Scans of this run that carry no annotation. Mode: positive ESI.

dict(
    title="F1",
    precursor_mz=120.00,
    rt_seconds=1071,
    peaks=[
    (50.015,28.4),
    (51.023,23.3),
    (53.039,35.2),
    (55.055,46.2),
    (58.029,15.5),
    (58.065,18.6),
    (59.049,43.8),
    (59.073,14.2),
    (65.039,61.2),
    (67.054,100.0),
    (69.070,19.6),
    (79.059,36.8),
    (81.077,33.9),
    (91.059,66.8),
    (95.053,40.7),
    (100.079,30.9),
    (103.057,17.5),
    (105.046,31.9)
]
)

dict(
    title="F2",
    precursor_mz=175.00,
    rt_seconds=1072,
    peaks=[
    (51.023,27.6),
    (53.039,28.4),
    (55.055,39.5),
    (63.023,44.5),
    (65.039,83.7),
    (67.054,95.7),
    (81.077,33.8),
    (83.093,33.7),
    (91.059,46.3),
    (93.074,34.8),
    (95.053,36.8),
    (109.101,46.9),
    (121.028,58.3),
    (121.040,35.3),
    (133.028,27.5),
    (135.044,38.1),
    (149.023,100.0),
    (163.039,69.2)
]
)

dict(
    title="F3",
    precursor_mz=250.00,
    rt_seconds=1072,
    peaks=[
    (55.055,8.8),
    (57.070,24.6),
    (67.054,15.6),
    (69.070,8.1),
    (71.086,11.8),
    (74.060,8.1),
    (81.077,8.6),
    (88.082,35.6),
    (91.059,8.5),
    (93.074,8.2),
    (95.090,9.1),
    (102.094,21.5),
    (109.101,23.4),
    (121.065,11.1),
    (149.023,8.6),
    (154.123,7.0),
    (228.232,100.0),
    (229.236,15.6)
]
)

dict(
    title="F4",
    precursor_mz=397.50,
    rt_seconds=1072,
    peaks=[
    (57.070,61.7),
    (59.061,67.9),
    (71.086,75.3),
    (77.041,28.1),
    (85.108,43.2),
    (89.066,90.6),
    (91.059,39.7),
    (93.074,17.4),
    (109.101,22.8),
    (121.065,54.5),
    (133.086,85.9),
    (165.091,88.7),
    (177.112,21.9),
    (209.117,28.0),
    (227.128,42.1),
    (271.154,100.0),
    (315.180,75.4),
    (375.250,19.0)
]
)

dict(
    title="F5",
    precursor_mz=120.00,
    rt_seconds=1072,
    peaks=[
    (50.015,31.8),
    (51.023,25.1),
    (53.039,30.1),
    (55.055,44.1),
    (58.029,20.1),
    (58.065,18.1),
    (59.049,53.3),
    (65.039,67.3),
    (67.054,100.0),
    (69.070,20.6),
    (79.059,37.4),
    (81.077,34.5),
    (91.059,65.0),
    (93.074,15.6),
    (95.053,44.4),
    (100.079,40.9),
    (103.057,18.1),
    (105.046,30.2)
]
)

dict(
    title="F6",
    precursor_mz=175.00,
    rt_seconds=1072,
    peaks=[
    (53.039,27.6),
    (55.055,37.2),
    (63.023,43.9),
    (65.039,81.4),
    (67.054,87.7),
    (81.077,33.2),
    (83.093,35.6),
    (91.059,45.7),
    (93.074,32.2),
    (95.053,35.7),
    (109.101,46.4),
    (121.028,60.9),
    (121.040,32.0),
    (133.028,28.6),
    (135.044,38.3),
    (138.993,31.3),
    (149.023,100.0),
    (163.039,68.6)
]
)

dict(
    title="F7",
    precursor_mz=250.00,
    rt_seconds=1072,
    peaks=[
    (55.055,11.3),
    (57.070,24.9),
    (67.054,20.6),
    (69.070,9.0),
    (71.086,13.4),
    (74.060,8.2),
    (81.077,12.5),
    (88.082,34.8),
    (91.059,13.1),
    (93.074,9.6),
    (95.090,12.6),
    (102.094,18.9),
    (109.101,28.9),
    (121.065,12.7),
    (149.023,10.0),
    (154.123,9.0),
    (228.232,100.0),
    (229.236,15.2)
]
)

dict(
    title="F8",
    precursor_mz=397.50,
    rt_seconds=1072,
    peaks=[
    (57.070,54.4),
    (59.061,66.2),
    (71.086,66.2),
    (77.041,23.8),
    (85.108,38.4),
    (89.066,90.3),
    (91.059,34.5),
    (109.101,19.2),
    (121.065,54.6),
    (133.086,82.7),
    (165.091,84.8),
    (177.112,24.3),
    (209.117,29.2),
    (227.128,41.6),
    (271.154,100.0),
    (272.157,16.4),
    (315.180,80.9),
    (375.250,18.4)
]
)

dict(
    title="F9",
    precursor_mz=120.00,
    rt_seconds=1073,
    peaks=[
    (50.015,28.8),
    (51.023,23.1),
    (53.039,31.7),
    (55.055,47.8),
    (58.029,16.9),
    (58.065,21.8),
    (59.049,48.6),
    (65.039,61.0),
    (67.054,100.0),
    (69.070,21.5),
    (79.059,36.3),
    (81.077,35.5),
    (91.059,70.7),
    (93.074,16.6),
    (95.053,43.9),
    (100.079,32.0),
    (103.057,20.0),
    (105.046,32.0)
]
)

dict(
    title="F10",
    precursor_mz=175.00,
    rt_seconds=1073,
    peaks=[
    (53.039,27.6),
    (55.055,37.9),
    (63.023,39.7),
    (65.039,80.9),
    (67.054,85.7),
    (79.059,26.2),
    (81.077,33.5),
    (83.093,34.2),
    (91.059,44.7),
    (93.074,31.8),
    (95.053,36.0),
    (109.101,43.1),
    (121.028,59.0),
    (121.040,34.7),
    (133.028,26.2),
    (135.044,37.1),
    (149.023,100.0),
    (163.039,66.5)
]
)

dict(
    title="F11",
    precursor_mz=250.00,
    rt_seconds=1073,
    peaks=[
    (55.055,13.6),
    (57.070,26.4),
    (67.054,24.5),
    (69.070,9.4),
    (71.086,14.4),
    (74.060,9.2),
    (79.059,11.0),
    (81.077,17.3),
    (88.082,34.9),
    (91.059,14.5),
    (93.074,11.2),
    (95.090,16.2),
    (102.094,20.0),
    (109.101,34.0),
    (121.065,15.7),
    (149.023,11.2),
    (228.232,100.0),
    (229.236,15.6)
]
)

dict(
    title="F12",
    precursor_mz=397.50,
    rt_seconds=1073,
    peaks=[
    (57.070,51.3),
    (59.061,64.6),
    (71.086,66.9),
    (77.041,21.3),
    (85.108,38.2),
    (89.066,86.6),
    (91.059,34.4),
    (93.074,16.9),
    (121.065,56.7),
    (133.086,86.7),
    (165.091,80.0),
    (177.112,22.3),
    (209.117,30.1),
    (227.128,36.0),
    (271.154,100.0),
    (291.232,18.1),
    (315.180,83.1),
    (375.251,18.1)
]
)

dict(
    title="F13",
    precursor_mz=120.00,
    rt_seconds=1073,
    peaks=[
    (50.016,28.9),
    (51.023,20.8),
    (53.039,30.9),
    (55.055,45.3),
    (58.029,17.9),
    (58.065,22.4),
    (59.049,54.5),
    (59.073,18.2),
    (65.039,63.3),
    (67.054,100.0),
    (69.070,20.7),
    (79.059,37.9),
    (81.077,35.1),
    (91.059,74.4),
    (95.053,44.4),
    (100.079,38.1),
    (103.057,18.1),
    (105.046,36.1)
]
)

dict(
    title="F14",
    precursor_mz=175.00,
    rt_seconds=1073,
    peaks=[
    (51.023,26.7),
    (55.055,40.2),
    (63.023,43.7),
    (65.039,84.4),
    (67.054,80.1),
    (81.077,35.6),
    (83.093,34.3),
    (91.059,43.8),
    (93.074,32.2),
    (95.053,34.4),
    (109.101,39.4),
    (121.028,56.8),
    (121.040,36.6),
    (133.028,27.5),
    (135.044,37.9),
    (138.993,27.1),
    (149.023,100.0),
    (163.039,67.3)
]
)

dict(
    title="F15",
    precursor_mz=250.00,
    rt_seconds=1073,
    peaks=[
    (55.055,15.4),
    (57.070,29.4),
    (65.039,9.7),
    (67.054,30.3),
    (69.070,11.1),
    (71.086,15.7),
    (79.059,12.1),
    (81.077,18.7),
    (88.082,36.0),
    (91.059,16.5),
    (93.074,13.3),
    (95.090,19.2),
    (102.094,20.8),
    (109.101,36.5),
    (121.065,17.5),
    (149.023,14.0),
    (228.232,100.0),
    (229.236,14.3)
]
)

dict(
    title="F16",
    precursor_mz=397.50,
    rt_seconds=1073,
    peaks=[
    (57.070,53.2),
    (59.061,65.4),
    (71.086,65.3),
    (77.041,23.0),
    (85.108,37.4),
    (89.066,84.3),
    (91.059,34.8),
    (93.074,16.3),
    (121.065,50.7),
    (133.086,83.0),
    (165.091,79.8),
    (177.112,24.9),
    (209.117,29.1),
    (227.128,36.9),
    (271.154,100.0),
    (291.232,19.7),
    (315.180,85.3),
    (375.251,16.8)
]
)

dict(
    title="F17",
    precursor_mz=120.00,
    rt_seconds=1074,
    peaks=[
    (50.015,27.3),
    (51.023,24.0),
    (53.039,35.1),
    (55.055,52.3),
    (58.029,20.0),
    (58.065,31.8),
    (59.049,64.0),
    (59.073,23.0),
    (65.039,68.4),
    (67.054,100.0),
    (69.070,21.3),
    (79.059,40.5),
    (81.077,39.1),
    (91.059,79.7),
    (95.053,48.0),
    (98.988,20.5),
    (100.079,44.4),
    (105.046,35.9)
]
)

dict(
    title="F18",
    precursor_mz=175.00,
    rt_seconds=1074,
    peaks=[
    (55.055,37.9),
    (62.929,37.6),
    (63.023,38.5),
    (65.039,72.0),
    (67.054,70.7),
    (79.059,28.1),
    (81.077,30.2),
    (83.093,36.8),
    (91.059,39.3),
    (93.074,30.2),
    (95.053,31.2),
    (109.101,37.3),
    (121.028,54.8),
    (121.040,33.1),
    (135.044,38.2),
    (138.993,53.4),
    (149.023,100.0),
    (163.039,68.9)
]
)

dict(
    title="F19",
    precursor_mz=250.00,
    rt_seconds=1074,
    peaks=[
    (55.055,16.7),
    (57.070,29.2),
    (65.039,12.3),
    (67.054,32.8),
    (69.070,12.5),
    (71.086,16.0),
    (79.059,14.8),
    (81.077,20.9),
    (88.082,33.6),
    (91.059,20.4),
    (93.074,13.5),
    (95.090,21.1),
    (102.094,20.3),
    (109.101,37.3),
    (121.065,19.7),
    (149.023,16.5),
    (228.232,100.0),
    (229.236,14.8)
]
)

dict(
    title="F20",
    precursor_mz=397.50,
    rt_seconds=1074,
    peaks=[
    (57.070,55.5),
    (59.061,73.3),
    (71.086,71.6),
    (77.041,23.6),
    (85.108,38.5),
    (89.066,94.0),
    (91.059,36.2),
    (93.074,17.2),
    (109.101,17.5),
    (121.065,55.7),
    (133.086,87.8),
    (165.091,81.5),
    (177.112,23.3),
    (209.117,28.9),
    (227.128,35.6),
    (271.154,100.0),
    (291.232,20.1),
    (315.180,88.0)
]
)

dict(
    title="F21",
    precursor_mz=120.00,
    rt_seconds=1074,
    peaks=[
    (50.015,25.0),
    (51.023,23.5),
    (53.039,31.8),
    (55.055,53.2),
    (58.029,23.4),
    (58.065,36.0),
    (59.049,55.5),
    (59.073,26.2),
    (62.929,27.6),
    (65.039,71.8),
    (67.054,100.0),
    (69.070,26.0),
    (79.059,39.7),
    (81.077,35.8),
    (91.059,79.8),
    (95.053,43.9),
    (100.079,46.9),
    (105.046,32.3)
]
)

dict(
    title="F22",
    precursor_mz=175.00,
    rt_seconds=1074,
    peaks=[
    (55.055,38.5),
    (62.929,26.3),
    (63.023,41.6),
    (65.039,81.3),
    (67.054,64.5),
    (79.059,27.4),
    (81.077,30.9),
    (83.093,34.1),
    (91.059,41.0),
    (93.074,30.2),
    (95.053,35.5),
    (109.101,33.8),
    (121.028,56.6),
    (121.040,34.4),
    (133.028,28.1),
    (135.044,36.3),
    (149.023,100.0),
    (163.039,66.1)
]
)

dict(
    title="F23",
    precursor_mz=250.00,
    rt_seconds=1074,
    peaks=[
    (55.055,20.6),
    (57.070,33.6),
    (65.039,15.3),
    (67.054,40.9),
    (69.070,14.9),
    (71.086,17.8),
    (79.059,17.8),
    (81.077,29.0),
    (88.082,34.5),
    (91.059,25.2),
    (93.074,16.8),
    (95.090,23.8),
    (102.094,20.4),
    (109.101,43.7),
    (121.065,21.0),
    (149.023,24.5),
    (228.232,100.0),
    (229.236,15.6)
]
)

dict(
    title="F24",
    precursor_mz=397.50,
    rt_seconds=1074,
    peaks=[
    (55.055,20.3),
    (57.070,68.2),
    (59.061,89.6),
    (71.086,77.4),
    (77.041,25.6),
    (85.108,44.2),
    (89.066,100.0),
    (91.059,42.0),
    (93.074,19.8),
    (121.065,57.8),
    (133.086,90.1),
    (165.091,85.4),
    (177.112,28.0),
    (209.117,31.0),
    (227.128,35.5),
    (271.154,99.9),
    (291.232,20.6),
    (315.180,90.5)
]
)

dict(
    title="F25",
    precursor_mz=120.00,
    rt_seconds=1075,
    peaks=[
    (50.015,35.3),
    (53.039,35.9),
    (55.055,61.2),
    (58.029,28.4),
    (58.065,38.0),
    (59.049,75.8),
    (59.073,27.7),
    (65.039,80.6),
    (67.054,100.0),
    (69.070,29.6),
    (79.059,46.9),
    (81.077,40.3),
    (91.059,83.9),
    (95.053,48.9),
    (98.988,28.0),
    (100.079,66.6),
    (105.046,35.4),
    (118.086,29.9)
]
)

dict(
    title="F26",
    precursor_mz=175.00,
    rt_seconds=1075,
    peaks=[
    (51.023,25.4),
    (55.055,37.3),
    (63.023,40.0),
    (65.039,79.0),
    (67.054,56.2),
    (79.059,27.0),
    (81.077,30.4),
    (83.093,34.4),
    (91.059,40.3),
    (93.074,27.6),
    (95.053,34.3),
    (109.101,32.1),
    (121.028,59.2),
    (121.040,36.6),
    (133.028,26.5),
    (135.044,36.8),
    (149.023,100.0),
    (163.039,66.2)
]
)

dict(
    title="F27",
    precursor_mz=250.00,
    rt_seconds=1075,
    peaks=[
    (55.055,30.6),
    (57.070,40.6),
    (65.039,26.0),
    (67.054,59.2),
    (69.070,20.1),
    (71.086,24.4),
    (79.059,27.9),
    (81.077,42.8),
    (88.082,35.6),
    (91.059,41.9),
    (93.074,27.4),
    (95.053,18.5),
    (95.090,40.4),
    (102.094,21.1),
    (109.101,63.9),
    (121.065,31.9),
    (149.023,39.5),
    (228.232,100.0)
]
)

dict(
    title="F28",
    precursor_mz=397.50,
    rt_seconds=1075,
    peaks=[
    (57.070,62.0),
    (59.061,91.3),
    (71.086,76.1),
    (77.041,24.5),
    (85.108,41.5),
    (89.066,95.7),
    (91.059,43.0),
    (93.074,19.8),
    (114.091,21.6),
    (121.065,55.6),
    (133.086,92.5),
    (165.091,84.0),
    (177.112,27.3),
    (209.117,32.6),
    (227.128,33.3),
    (271.154,100.0),
    (291.232,20.6),
    (315.180,93.6)
]
)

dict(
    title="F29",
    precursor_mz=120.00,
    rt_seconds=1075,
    peaks=[
    (50.016,29.6),
    (51.023,30.3),
    (53.039,38.9),
    (55.055,59.1),
    (58.029,31.8),
    (58.065,52.9),
    (59.049,96.4),
    (59.073,39.4),
    (65.039,92.4),
    (67.054,100.0),
    (69.070,31.6),
    (79.059,51.2),
    (81.077,39.3),
    (91.059,91.2),
    (95.054,44.4),
    (100.079,68.8),
    (105.046,31.2),
    (118.086,30.0)
]
)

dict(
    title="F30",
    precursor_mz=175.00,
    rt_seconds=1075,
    peaks=[
    (55.055,39.5),
    (62.929,38.0),
    (63.023,43.8),
    (65.039,81.7),
    (67.054,52.6),
    (79.059,28.5),
    (81.077,30.8),
    (83.093,36.7),
    (91.059,40.5),
    (93.074,28.5),
    (95.053,36.0),
    (109.101,30.0),
    (121.028,57.9),
    (121.040,34.8),
    (135.044,37.4),
    (138.993,35.7),
    (149.023,100.0),
    (163.039,65.7)
]
)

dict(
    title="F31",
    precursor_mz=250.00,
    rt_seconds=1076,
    peaks=[
    (55.055,48.6),
    (57.070,58.9),
    (65.039,41.2),
    (67.054,96.0),
    (69.070,35.3),
    (71.086,35.3),
    (79.059,48.5),
    (81.077,73.3),
    (88.082,38.8),
    (91.059,70.6),
    (93.074,42.1),
    (95.090,69.0),
    (109.101,95.9),
    (121.065,48.7),
    (121.101,31.0),
    (123.117,30.7),
    (149.023,62.5),
    (228.232,100.0)
]
)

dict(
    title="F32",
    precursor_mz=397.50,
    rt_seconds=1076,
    peaks=[
    (55.055,19.3),
    (57.070,56.8),
    (59.061,88.0),
    (71.086,69.1),
    (77.041,22.7),
    (85.108,40.7),
    (89.066,100.0),
    (91.059,40.4),
    (114.091,22.1),
    (121.065,52.8),
    (133.086,94.1),
    (165.091,77.7),
    (177.112,27.3),
    (209.117,28.1),
    (227.128,30.3),
    (271.154,92.6),
    (291.232,18.6),
    (315.180,88.6)
]
)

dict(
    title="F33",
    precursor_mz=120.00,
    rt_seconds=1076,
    peaks=[
    (50.015,32.4),
    (53.039,39.5),
    (55.055,64.0),
    (58.029,35.7),
    (58.065,52.7),
    (59.049,100.0),
    (59.073,36.6),
    (65.039,89.0),
    (67.054,92.2),
    (69.070,38.0),
    (79.059,50.0),
    (81.077,40.7),
    (91.059,87.2),
    (95.053,48.3),
    (98.988,31.8),
    (100.079,72.0),
    (105.046,36.9),
    (118.086,28.2)
]
)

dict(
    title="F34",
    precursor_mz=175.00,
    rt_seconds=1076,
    peaks=[
    (55.055,36.4),
    (62.929,46.7),
    (63.023,40.5),
    (65.039,80.5),
    (67.054,46.9),
    (79.059,27.8),
    (81.077,33.9),
    (83.093,38.2),
    (91.059,37.5),
    (93.074,27.2),
    (95.053,32.0),
    (121.028,58.9),
    (121.040,34.0),
    (133.028,28.2),
    (135.044,35.9),
    (138.993,43.2),
    (149.023,100.0),
    (163.039,66.5)
]
)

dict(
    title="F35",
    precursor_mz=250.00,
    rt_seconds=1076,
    peaks=[
    (55.055,61.2),
    (57.070,54.4),
    (65.039,48.7),
    (67.054,100.0),
    (69.070,36.2),
    (71.086,33.1),
    (79.059,58.5),
    (81.077,81.4),
    (91.059,80.4),
    (93.074,50.2),
    (95.053,34.6),
    (95.090,74.3),
    (107.087,33.6),
    (109.101,99.9),
    (121.065,48.9),
    (121.101,34.8),
    (149.023,70.6),
    (228.232,65.3)
]
)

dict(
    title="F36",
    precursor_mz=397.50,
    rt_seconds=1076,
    peaks=[
    (55.055,24.2),
    (57.070,65.3),
    (59.061,94.9),
    (69.070,21.4),
    (71.086,72.6),
    (77.041,23.8),
    (85.108,41.5),
    (89.066,100.0),
    (91.059,46.1),
    (114.091,25.7),
    (121.065,56.4),
    (133.086,98.8),
    (165.091,79.6),
    (177.112,28.8),
    (209.117,29.9),
    (227.128,31.1),
    (271.154,89.7),
    (315.180,88.8)
]
)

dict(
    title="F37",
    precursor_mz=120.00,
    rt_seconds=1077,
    peaks=[
    (50.015,29.9),
    (51.023,25.6),
    (53.039,38.6),
    (55.055,58.3),
    (58.029,34.7),
    (58.065,49.6),
    (59.049,100.0),
    (59.073,36.5),
    (65.039,81.6),
    (67.054,79.5),
    (69.070,32.7),
    (79.059,44.0),
    (81.077,38.0),
    (91.059,72.4),
    (95.053,37.7),
    (98.988,29.0),
    (100.079,70.4),
    (105.046,30.3)
]
)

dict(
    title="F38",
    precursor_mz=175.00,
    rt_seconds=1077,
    peaks=[
    (55.055,38.5),
    (62.929,40.4),
    (63.023,40.3),
    (65.039,79.8),
    (67.054,41.6),
    (79.059,28.7),
    (81.077,30.6),
    (83.093,39.0),
    (91.059,40.4),
    (93.074,27.1),
    (95.053,32.9),
    (121.028,56.0),
    (121.040,35.2),
    (133.028,28.0),
    (135.044,36.7),
    (138.993,52.7),
    (149.023,100.0),
    (163.039,66.7)
]
)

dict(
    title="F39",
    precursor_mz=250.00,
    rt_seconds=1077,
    peaks=[
    (53.039,33.3),
    (55.055,60.1),
    (57.070,51.8),
    (65.039,51.5),
    (67.054,100.0),
    (69.070,38.9),
    (71.086,32.6),
    (79.059,54.5),
    (81.077,78.0),
    (91.059,79.3),
    (93.074,48.4),
    (95.090,74.8),
    (107.087,32.3),
    (109.101,90.7),
    (121.065,48.4),
    (121.101,35.1),
    (149.023,74.2),
    (228.232,33.0)
]
)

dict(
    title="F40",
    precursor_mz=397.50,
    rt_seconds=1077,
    peaks=[
    (55.055,21.7),
    (57.070,66.7),
    (59.061,98.2),
    (69.070,20.9),
    (71.086,70.5),
    (77.041,23.7),
    (85.108,39.3),
    (89.066,100.0),
    (91.059,44.4),
    (114.091,29.2),
    (121.065,54.9),
    (133.086,95.1),
    (165.091,76.0),
    (177.112,29.4),
    (209.117,31.4),
    (227.128,30.6),
    (271.154,88.0),
    (315.180,99.1)
]
)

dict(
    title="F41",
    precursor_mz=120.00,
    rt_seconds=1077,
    peaks=[
    (50.015,24.1),
    (53.039,30.8),
    (55.055,52.8),
    (58.029,28.1),
    (58.065,47.8),
    (59.049,100.0),
    (59.073,34.3),
    (65.039,74.1),
    (67.054,65.9),
    (69.070,28.1),
    (79.059,43.5),
    (81.077,34.2),
    (91.059,71.3),
    (95.053,33.6),
    (98.988,28.1),
    (100.079,60.3),
    (105.046,28.5),
    (118.086,28.7)
]
)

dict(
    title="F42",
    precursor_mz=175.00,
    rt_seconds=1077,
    peaks=[
    (55.055,39.5),
    (62.929,44.9),
    (63.023,42.3),
    (65.039,77.3),
    (67.054,41.2),
    (79.059,27.7),
    (81.077,29.5),
    (83.093,40.5),
    (91.059,37.2),
    (93.074,27.2),
    (95.053,30.3),
    (121.028,54.9),
    (121.040,33.0),
    (135.044,39.0),
    (138.993,58.4),
    (140.991,27.8),
    (149.023,100.0),
    (163.039,67.2)
]
)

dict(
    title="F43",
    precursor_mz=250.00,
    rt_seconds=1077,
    peaks=[
    (55.055,60.7),
    (57.070,59.4),
    (65.039,57.3),
    (67.054,94.4),
    (69.070,41.8),
    (71.086,37.5),
    (79.059,59.4),
    (81.077,84.0),
    (83.093,36.5),
    (91.059,85.2),
    (93.074,54.6),
    (95.053,37.0),
    (95.090,84.5),
    (107.087,38.1),
    (109.101,100.0),
    (121.065,56.0),
    (121.101,41.6),
    (149.023,93.2)
]
)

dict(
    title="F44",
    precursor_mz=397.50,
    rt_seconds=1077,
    peaks=[
    (57.070,60.9),
    (59.061,89.6),
    (69.070,23.5),
    (71.086,66.8),
    (79.059,21.4),
    (85.108,39.7),
    (89.066,100.0),
    (91.059,39.8),
    (114.091,30.8),
    (121.065,50.0),
    (133.086,99.4),
    (165.091,75.4),
    (177.112,26.5),
    (209.117,29.4),
    (227.128,26.4),
    (271.154,83.3),
    (291.232,22.2),
    (315.180,97.3)
]
)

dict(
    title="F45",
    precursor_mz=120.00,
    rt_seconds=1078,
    peaks=[
    (53.039,32.0),
    (55.055,60.2),
    (58.029,34.4),
    (58.065,60.2),
    (59.049,100.0),
    (59.073,44.0),
    (62.929,33.5),
    (65.039,87.7),
    (67.054,68.1),
    (69.070,29.6),
    (79.059,47.6),
    (81.077,31.8),
    (91.059,77.9),
    (95.053,39.1),
    (98.988,32.5),
    (100.079,71.9),
    (105.046,32.0),
    (118.086,34.3)
]
)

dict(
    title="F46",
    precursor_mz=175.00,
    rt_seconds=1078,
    peaks=[
    (51.023,24.7),
    (55.055,38.8),
    (62.929,32.9),
    (63.023,42.7),
    (65.039,79.6),
    (67.054,35.6),
    (79.059,29.8),
    (81.077,29.7),
    (83.093,38.3),
    (91.059,39.6),
    (93.074,26.1),
    (95.053,33.5),
    (121.028,57.8),
    (121.040,36.9),
    (135.044,40.8),
    (138.993,56.1),
    (149.023,100.0),
    (163.039,69.5)
]
)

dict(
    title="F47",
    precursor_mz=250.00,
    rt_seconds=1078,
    peaks=[
    (53.039,33.6),
    (55.055,55.6),
    (57.070,58.4),
    (65.039,57.3),
    (67.054,93.1),
    (69.070,44.7),
    (71.086,37.2),
    (79.059,56.5),
    (81.077,77.1),
    (91.059,82.3),
    (93.074,45.8),
    (95.053,34.7),
    (95.090,78.9),
    (107.087,33.9),
    (109.101,83.2),
    (121.065,49.7),
    (121.101,36.6),
    (149.023,100.0)
]
)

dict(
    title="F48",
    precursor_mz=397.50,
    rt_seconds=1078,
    peaks=[
    (55.055,26.1),
    (57.070,70.3),
    (59.061,96.8),
    (69.070,25.9),
    (71.086,69.5),
    (79.059,22.8),
    (85.108,39.5),
    (89.066,100.0),
    (91.059,40.7),
    (114.091,31.4),
    (121.065,46.4),
    (133.086,94.1),
    (165.091,64.0),
    (177.112,27.0),
    (209.117,27.1),
    (227.128,23.0),
    (271.154,68.8),
    (315.180,79.3)
]
)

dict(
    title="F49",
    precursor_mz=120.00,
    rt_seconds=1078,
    peaks=[
    (50.016,25.0),
    (53.039,33.0),
    (55.055,55.6),
    (58.029,40.8),
    (58.065,54.7),
    (59.049,100.0),
    (59.073,38.6),
    (65.039,83.0),
    (67.054,59.4),
    (69.070,30.2),
    (79.059,42.7),
    (81.077,33.0),
    (91.059,64.9),
    (95.053,36.9),
    (98.988,30.2),
    (100.079,85.0),
    (105.046,25.9),
    (118.086,34.5)
]
)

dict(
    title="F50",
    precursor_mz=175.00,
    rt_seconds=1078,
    peaks=[
    (51.023,27.3),
    (55.055,38.1),
    (62.929,58.3),
    (63.023,45.3),
    (64.927,28.9),
    (65.039,78.5),
    (67.054,29.6),
    (79.059,25.2),
    (81.077,27.2),
    (83.093,37.5),
    (91.059,37.7),
    (95.053,31.9),
    (121.028,53.7),
    (121.040,34.3),
    (135.044,34.7),
    (138.993,51.8),
    (149.023,100.0),
    (163.039,64.6)
]
)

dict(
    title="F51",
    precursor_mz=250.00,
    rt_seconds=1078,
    peaks=[
    (53.039,37.9),
    (55.055,66.2),
    (57.070,63.1),
    (65.039,60.7),
    (67.054,85.6),
    (69.070,46.6),
    (71.086,38.0),
    (79.059,56.8),
    (81.077,73.3),
    (91.059,89.3),
    (93.074,46.5),
    (95.053,42.6),
    (95.090,78.8),
    (109.101,80.8),
    (115.054,40.2),
    (121.065,51.7),
    (149.023,100.0),
    (232.076,38.4)
]
)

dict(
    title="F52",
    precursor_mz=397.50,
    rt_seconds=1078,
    peaks=[
    (55.055,22.4),
    (57.070,62.9),
    (59.061,94.8),
    (69.070,24.8),
    (71.086,61.6),
    (79.059,20.0),
    (85.108,38.6),
    (89.066,100.0),
    (91.059,40.6),
    (114.091,32.2),
    (121.065,47.9),
    (133.086,99.5),
    (165.091,67.8),
    (177.112,31.1),
    (209.117,28.9),
    (227.128,24.1),
    (271.154,71.7),
    (315.180,90.4)
]
)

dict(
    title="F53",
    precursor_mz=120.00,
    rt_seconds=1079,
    peaks=[
    (50.015,25.0),
    (53.039,28.6),
    (55.055,49.5),
    (58.029,32.0),
    (58.065,51.3),
    (59.049,100.0),
    (59.073,37.0),
    (62.929,27.3),
    (65.039,70.9),
    (67.054,52.6),
    (69.070,26.9),
    (79.059,37.0),
    (81.077,27.0),
    (91.059,58.4),
    (95.053,30.4),
    (98.988,25.9),
    (100.079,69.9),
    (118.086,31.3)
]
)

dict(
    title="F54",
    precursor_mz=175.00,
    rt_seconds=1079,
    peaks=[
    (55.055,34.7),
    (62.929,36.2),
    (63.023,41.0),
    (65.039,76.9),
    (67.054,26.2),
    (79.059,25.9),
    (81.077,25.7),
    (83.093,34.8),
    (91.059,35.2),
    (93.074,24.1),
    (95.053,30.4),
    (121.028,55.9),
    (121.040,35.4),
    (133.028,23.6),
    (135.044,36.4),
    (138.993,43.2),
    (149.023,100.0),
    (163.039,66.6)
]
)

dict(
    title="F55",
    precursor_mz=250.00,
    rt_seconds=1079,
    peaks=[
    (55.055,54.2),
    (57.070,61.8),
    (65.039,48.6),
    (67.054,66.6),
    (69.070,52.1),
    (71.086,38.3),
    (79.059,46.1),
    (81.077,75.1),
    (83.093,46.8),
    (91.059,76.7),
    (93.074,43.4),
    (95.053,34.5),
    (95.090,70.5),
    (109.101,70.2),
    (121.065,45.3),
    (121.101,37.9),
    (149.023,100.0),
    (232.076,38.8)
]
)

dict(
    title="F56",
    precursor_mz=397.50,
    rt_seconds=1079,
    peaks=[
    (55.055,22.1),
    (57.070,63.8),
    (59.061,100.0),
    (69.070,23.0),
    (71.086,64.1),
    (79.059,21.4),
    (85.108,35.8),
    (89.066,96.9),
    (91.059,41.5),
    (114.091,36.0),
    (121.065,45.4),
    (133.086,91.9),
    (165.091,59.3),
    (177.112,29.0),
    (209.117,25.1),
    (227.128,23.2),
    (271.154,62.5),
    (315.180,85.4)
]
)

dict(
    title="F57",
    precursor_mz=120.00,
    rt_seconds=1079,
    peaks=[
    (53.039,34.3),
    (55.055,58.2),
    (58.029,40.6),
    (58.065,66.8),
    (59.049,100.0),
    (59.073,48.7),
    (62.929,34.3),
    (65.039,81.8),
    (67.054,52.3),
    (69.070,31.1),
    (79.059,44.2),
    (81.077,28.7),
    (91.059,67.9),
    (95.053,35.8),
    (98.988,31.7),
    (100.079,81.3),
    (105.046,29.3),
    (118.086,33.2)
]
)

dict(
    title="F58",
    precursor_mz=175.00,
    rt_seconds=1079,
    peaks=[
    (55.055,36.8),
    (62.929,41.6),
    (63.023,42.2),
    (65.039,83.2),
    (67.054,26.6),
    (79.059,27.3),
    (81.077,25.8),
    (83.093,41.3),
    (91.059,35.1),
    (95.053,32.8),
    (121.028,60.9),
    (121.040,37.1),
    (133.028,27.2),
    (135.044,38.9),
    (138.993,63.0),
    (140.991,29.0),
    (149.023,100.0),
    (163.039,70.8)
]
)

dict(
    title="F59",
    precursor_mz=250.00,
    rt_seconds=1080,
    peaks=[
    (55.055,92.8),
    (57.070,87.7),
    (65.039,49.8),
    (67.054,68.9),
    (69.070,95.3),
    (71.086,55.7),
    (79.059,54.2),
    (81.077,84.0),
    (83.093,100.0),
    (91.059,79.3),
    (93.074,49.0),
    (95.090,83.4),
    (97.104,70.7),
    (107.087,42.8),
    (109.101,70.5),
    (121.101,49.5),
    (135.117,51.7),
    (149.023,91.7)
]
)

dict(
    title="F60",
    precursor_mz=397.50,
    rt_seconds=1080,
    peaks=[
    (55.055,23.7),
    (57.070,65.2),
    (59.061,94.4),
    (69.070,24.8),
    (71.086,65.9),
    (79.059,21.4),
    (85.108,39.5),
    (89.066,100.0),
    (91.059,39.6),
    (114.091,37.9),
    (121.065,44.6),
    (133.086,98.3),
    (165.091,64.8),
    (177.112,31.3),
    (209.117,24.9),
    (227.128,24.7),
    (271.154,66.6),
    (315.180,85.0)
]
)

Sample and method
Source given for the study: Air samples (PM2.5)
Acquired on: Q Exactive HF-X
Study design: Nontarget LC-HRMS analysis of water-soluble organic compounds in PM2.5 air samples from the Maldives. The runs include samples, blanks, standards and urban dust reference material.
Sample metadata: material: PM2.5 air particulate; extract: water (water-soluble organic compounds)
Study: MCOH LC-Orbitrap HRMS ESI+ WSOC Dataset
